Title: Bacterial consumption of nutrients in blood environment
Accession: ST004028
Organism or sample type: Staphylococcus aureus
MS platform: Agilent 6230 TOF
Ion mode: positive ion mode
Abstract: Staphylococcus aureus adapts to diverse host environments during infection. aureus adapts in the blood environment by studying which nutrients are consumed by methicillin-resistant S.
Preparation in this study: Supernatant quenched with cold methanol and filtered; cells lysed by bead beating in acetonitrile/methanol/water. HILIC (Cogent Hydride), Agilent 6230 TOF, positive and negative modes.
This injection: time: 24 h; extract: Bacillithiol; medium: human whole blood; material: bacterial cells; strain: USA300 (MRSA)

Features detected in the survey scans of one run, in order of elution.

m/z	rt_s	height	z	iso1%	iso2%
198.088	568	2.3e4	-	-	-
516.244	568	1.7e4	1	47	-
277.104	568	1.4e4	-	-	-
179.095	568	1.4e4	-	-	-
510.784	568	1.2e4	-	-	-
198.098	569	2.3e4	-	-	-
231.109	569	8.2e3	-	-	-
235.118	570	4.4e4	-	-	-
415.043	570	3.2e4	-	-	-
417.040	570	2.3e4	-	-	-
473.103	570	2.0e4	1	24	20
426.822	570	1.4e4	-	-	-
155.122	570	1.2e4	-	-	-
192.908	570	9.4e3	-	-	-
139.040	571	3.4e4	-	-	-
123.018	572	3.0e4	-	-	-
255.173	572	3.0e4	-	-	-
417.048	572	2.0e4	1	22	-
189.050	573	4.6e4	-	-	-
131.113	573	3.7e4	-	-	-
123.009	573	3.1e4	-	-	-
255.163	573	2.9e4	-	-	-
150.124	573	1.8e4	-	-	-
401.267	573	1.2e4	-	-	-
112.995	573	1.1e4	-	-	-
311.127	573	9.2e3	-	-	-
189.060	574	4.8e4	-	-	-
405.118	574	1.4e4	-	-	-
321.145	574	9.6e3	-	-	-
576.501	574	8.0e3	-	-	-
233.087	575	1.9e4	-	-	-
447.148	575	1.7e4	-	-	-
271.179	576	3.3e4	1	21	-
194.116	576	2.3e4	-	-	-
106.078	576	1.9e4	-	-	-
257.100	576	1.3e4	-	-	-
429.299	576	1.1e4	-	-	-
114.888	576	9.0e3	-	-	-
497.263	577	1.1e4	-	-	-
311.136	577	9.8e3	-	-	-
236.133	577	8.0e3	-	-	-
447.140	578	1.7e4	-	-	-
87.049	578	1.7e4	-	-	-
405.109	578	1.4e4	-	-	-
168.099	578	1.3e4	-	-	-
158.150	578	1.0e4	-	-	-
186.070	578	8.7e3	-	-	-
448.255	578	8.5e3	-	-	-
424.287	578	8.5e3	-	-	-
357.240	578	8.1e3	-	-	-
399.286	579	2.4e4	1	26	-
575.495	579	1.9e4	-	-	-
87.058	580	1.7e4	-	-	-
168.109	580	1.2e4	-	-	-
399.279	581	2.3e4	-	-	-
69.041	581	1.5e4	-	-	-
185.073	581	1.1e4	-	-	-
255.097	581	7.8e3	-	-	-
140.035	582	4.1e4	-	-	-
178.131	582	3.3e4	-	-	-
553.369	583	3.9e4	-	-	-
178.121	583	3.3e4	-	-	-
342.860	583	1.7e4	-	-	-
422.303	583	1.6e4	-	-	-
354.226	583	1.0e4	-	-	-
409.187	583	8.3e3	-	-	-
350.325	583	8.1e3	-	-	-
256.178	584	8.0e3	-	-	-
553.374	585	3.6e4	1	37	21
112.899	585	1.8e4	-	-	-
127.020	585	1.7e4	-	-	-
269.112	585	1.6e4	-	-	-
422.311	585	1.5e4	-	-	-
430.258	585	9.7e3	-	-	-
140.027	586	4.2e4	-	-	-
164.989	586	3.8e4	-	-	-
127.011	586	1.9e4	-	-	-
554.372	586	1.4e4	1	49	-
146.976	586	1.2e4	-	-	-
188.198	586	1.2e4	-	-	-
497.256	586	1.0e4	-	-	-
416.285	586	8.4e3	-	-	-
266.153	586	8.2e3	-	-	-
424.295	587	9.1e3	1	39	-
266.165	587	7.9e3	-	-	-
823.221	588	1.3e4	-	-	-
231.168	588	1.2e4	-	-	-
255.107	588	9.2e3	-	-	-
139.031	589	3.4e4	-	-	-
82.986	589	1.6e4	-	-	-
269.103	589	1.3e4	-	-	-
482.300	589	1.3e4	-	-	-
108.944	589	1.1e4	-	-	-
482.311	590	1.3e4	-	-	-
113.003	590	1.1e4	-	-	-
186.219	591	2.5e4	-	-	-
484.256	591	2.4e4	-	-	-
328.284	591	1.2e4	-	-	-
278.210	591	1.2e4	1	29	-
338.341	591	1.2e4	-	-	-
400.124	594	3.4e4	-	-	-
258.898	594	2.3e4	-	-	-
251.133	594	1.1e4	-	-	-
137.069	594	1.0e4	-	-	-
264.843	594	7.9e3	-	-	-
137.077	595	1.1e4	-	-	-
251.144	595	1.1e4	-	-	-
484.261	596	3.6e4	-	-	-
453.218	596	8.9e3	-	-	-
87.086	597	2.4e4	-	-	-
144.978	597	2.4e4	-	-	-
124.078	597	2.1e4	-	-	-
89.058	597	1.8e4	-	-	-
112.891	597	1.8e4	-	-	-
769.156	597	1.0e4	-	-	-
108.037	597	9.7e3	-	-	-
181.103	597	9.2e3	-	-	-
242.924	597	9.1e3	-	-	-
410.856	598	1.0e4	-	-	-
129.098	599	1.3e4	-	-	-
143.114	599	1.2e4	-	-	-
73.065	599	8.7e3	-	-	-
111.043	599	8.4e3	-	-	-
400.132	600	3.4e4	-	-	-
114.897	600	8.5e3	-	-	-
264.853	600	8.4e3	-	-	-
124.087	603	2.4e4	-	-	-
125.941	603	8.1e3	-	-	-
295.217	603	7.9e3	-	-	-
116.117	604	2.2e4	-	-	-
84.914	604	1.6e4	-	-	-
111.052	604	8.9e3	-	-	-
767.158	606	1.1e4	-	-	-
181.111	608	1.1e4	-	-	-
197.123	611	1.5e4	-	-	-
96.925	611	8.2e3	-	-	-
143.123	612	1.4e4	-	-	-
280.130	612	8.0e3	-	-	-
279.118	614	4.8e4	-	-	-
173.036	614	2.0e4	-	-	-
242.932	614	1.3e4	-	-	-
263.150	614	1.2e4	-	-	-
429.316	614	9.7e3	-	-	-
132.007	615	3.9e4	-	-	-
111.048	615	9.3e3	-	-	-
90.980	616	4.9e4	-	-	-
152.122	616	2.4e4	-	-	-
149.023	616	1.7e4	-	-	-
133.133	616	1.3e4	-	-	-
326.895	616	1.1e4	-	-	-
190.053	617	2.2e4	1	16	-
336.113	618	9.1e3	-	-	-
344.260	619	2.5e4	1	21	-
162.083	620	5.3e4	-	-	-
443.341	620	1.5e4	-	-	-
243.188	622	2.2e4	-	-	-
321.204	622	1.1e4	-	-	-
449.086	623	1.2e4	-	-	-
221.192	623	1.0e4	-	-	-
214.060	624	5.2e4	-	-	-
294.216	624	2.3e4	-	-	-
150.134	624	1.6e4	-	-	-
749.012	624	8.7e3	1	30	40
215.058	625	7.9e3	-	-	-
120.113	626	1.6e4	-	-	-
711.059	627	2.0e4	1	27	-
241.034	627	8.1e3	-	-	-
162.086	628	4.5e4	-	-	-
689.074	628	2.2e4	1	30	27
61.045	629	1.2e4	-	-	-
141.105	630	9.8e3	-	-	-
429.312	630	8.8e3	-	-	-
675.099	631	1.0e4	-	-	-
673.101	633	4.3e4	-	-	-
257.107	634	4.3e4	-	-	-
298.136	634	1.3e4	-	-	-
229.158	636	8.4e3	-	-	-
465.057	637	1.5e4	-	-	-
449.086	637	1.2e4	-	-	-
278.579	637	1.1e4	-	-	-
1039.243	637	9.4e3	1	45	-
215.056	638	1.1e4	-	-	-
703.576	640	8.8e3	1	41	-
195.102	640	8.6e3	-	-	-
186.063	641	1.8e4	-	-	-
160.101	641	9.9e3	-	-	-
225.103	642	1.9e4	1	23	-
326.066	644	9.0e3	-	-	-
654.120	645	8.4e3	-	-	-
311.138	645	8.0e3	-	-	-
160.134	646	1.4e4	-	-	-
257.110	646	1.3e4	-	-	-
422.308	646	1.1e4	-	-	-
217.111	646	1.1e4	-	-	-
189.057	647	3.4e4	-	-	-
657.127	647	3.4e4	1	29	17
173.081	647	2.1e4	-	-	-
674.104	647	1.3e4	-	-	-
233.085	647	1.2e4	-	-	-
422.311	647	1.2e4	-	-	-
